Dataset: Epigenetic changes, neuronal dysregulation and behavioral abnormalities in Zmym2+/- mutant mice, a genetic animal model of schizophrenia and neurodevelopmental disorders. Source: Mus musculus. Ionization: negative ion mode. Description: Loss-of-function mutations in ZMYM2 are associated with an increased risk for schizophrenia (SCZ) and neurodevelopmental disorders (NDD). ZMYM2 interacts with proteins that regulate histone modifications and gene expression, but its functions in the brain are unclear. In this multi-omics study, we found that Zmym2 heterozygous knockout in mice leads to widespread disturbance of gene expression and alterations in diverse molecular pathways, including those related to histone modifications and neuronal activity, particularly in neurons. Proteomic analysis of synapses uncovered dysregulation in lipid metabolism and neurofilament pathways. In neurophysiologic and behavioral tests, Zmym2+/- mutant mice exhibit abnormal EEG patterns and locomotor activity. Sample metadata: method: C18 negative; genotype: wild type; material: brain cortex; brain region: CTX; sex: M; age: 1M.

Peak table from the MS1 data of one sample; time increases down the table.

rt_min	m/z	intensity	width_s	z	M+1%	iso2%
0.83	461.046	9.4e5	2	-	-	-
0.83	162.970	8.7e5	3	-	-	-
0.83	491.058	8.4e5	2	-	-	-
0.83	148.033	8.4e5	2	-	-	-
0.83	431.036	7.7e5	3	-	-	-
0.83	198.991	7.5e5	6	-	-	-
0.83	168.981	7.3e5	2	-	-	-
0.83	268.960	6.5e5	3	-	-	-
0.83	397.889	6.4e5	2	-	-	-
0.83	608.999	6.0e5	2	-	-	-
0.83	97.959	5.6e5	2	-	-	-
0.83	597.014	5.3e5	2	-	-	-
0.83	92.227	5.3e5	3	-	-	-
0.83	80.965	5.1e5	2	-	-	-
0.83	164.986	3.3e5	3	-	-	-
0.84	273.038	2.9e6	3	-	-	-
0.84	364.944	2.4e6	3	-	-	-
0.84	469.059	1.6e6	2	-	-	-
0.84	510.858	1.4e6	3	-	-	-
0.84	672.910	1.2e6	3	-	-	-
0.84	639.764	1.1e6	3	-	-	-
0.84	526.823	1.1e6	3	-	-	-
0.84	492.931	9.4e5	3	-	-	-
0.84	688.877	9.2e5	3	-	-	-
0.84	544.923	8.8e5	2	-	-	-
0.84	462.921	7.8e5	2	-	-	-
0.84	588.073	5.9e5	3	-	-	-
0.84	129.472	5.7e5	2	-	-	-
0.84	322.826	5.7e5	3	-	-	-
0.84	770.887	5.5e5	2	-	-	-
0.84	75.329	4.7e5	2	-	-	-
0.84	503.056	4.3e5	2	-	-	-
0.84	404.060	1.7e6	3	-	-	-
0.84	447.030	1.6e6	2	-	-	-
0.84	473.080	1.5e6	3	-	-	-
0.84	541.787	1.3e6	3	-	-	-
0.84	178.884	1.2e6	3	-	-	-
0.84	231.016	1.0e6	3	-	-	-
0.84	330.879	9.7e5	3	-	-	-
0.84	268.983	9.4e5	1	-	-	-
0.84	249.873	7.2e5	3	-	-	-
0.84	436.964	6.0e5	2	-	-	-
0.84	298.993	6.0e5	1	-	-	-
0.84	477.960	5.7e5	2	-	-	-
0.84	284.978	1.3e6	2	-	-	-
0.84	344.038	1.2e6	3	-	-	-
0.84	154.975	1.1e6	5	-	-	-
0.84	250.950	8.0e5	3	-	-	-
0.84	608.834	6.6e5	3	-	-	-
0.84	248.973	5.0e5	2	-	-	-
0.84	319.826	4.7e5	2	-	-	-
0.84	128.032	4.4e5	2	-	-	-
0.85	174.061	5.8e5	1	-	-	-
0.85	434.863	5.3e5	3	-	-	-
0.85	391.976	4.9e5	1	-	-	-
0.85	532.840	4.3e5	2	-	-	-
0.85	216.918	7.5e5	2	-	-	-
0.85	140.012	7.0e5	3	-	-	-
0.85	378.971	4.3e5	4	-	-	-
0.85	556.924	3.4e5	2	-	-	-
0.86	238.891	1.8e6	3	-	-	-
0.86	445.052	8.9e5	3	-	-	-
0.86	336.887	5.8e5	2	-	-	-
0.86	478.871	3.4e5	2	-	-	-
0.87	230.007	2.2e6	2	-	-	-
0.87	281.014	1.9e6	2	-	-	-
0.87	392.059	5.4e5	3	-	-	-
0.87	380.895	5.1e5	2	-	-	-
0.87	146.046	2.6e6	3	-	-	-
0.87	425.080	1.2e6	3	1	15	-
0.87	254.015	1.2e6	2	-	-	-
0.87	226.996	8.1e5	2	-	-	-
0.87	327.056	7.7e5	1	-	-	-
0.87	420.021	7.4e5	3	-	-	-
0.87	288.083	7.3e5	3	-	-	-
0.87	133.027	5.6e5	2	-	-	-
0.87	260.088	4.9e5	2	-	-	-
0.87	162.893	4.3e5	5	-	-	-
0.87	343.007	4.1e5	3	-	-	-
0.87	145.062	3.8e5	2	-	-	-
0.87	335.042	3.4e5	1	-	-	-
0.88	195.050	2.7e6	2	-	-	-
0.88	274.104	2.6e6	2	1	10	-
0.88	322.044	2.4e6	3	1	12	-
0.88	251.989	2.2e6	2	-	-	-
0.88	187.041	1.7e6	2	-	-	-
0.88	165.040	1.6e6	5	-	-	-
0.88	373.065	1.3e6	3	-	-	-
0.88	710.121	1.3e6	4	-	-	-
0.88	445.085	1.2e6	2	-	-	-
0.88	324.057	1.2e6	2	-	-	-
0.88	233.047	1.1e6	2	-	-	-
0.88	287.049	1.1e6	1	-	-	-
0.88	134.034	1.0e6	2	-	-	-
0.88	281.051	1.0e6	2	-	-	-
0.88	254.033	9.5e5	2	-	-	-
0.88	373.054	9.2e5	2	-	-	-
0.88	272.088	8.2e5	3	-	-	-
0.88	404.041	7.9e5	2	-	-	-
0.88	566.104	7.9e5	3	-	-	-
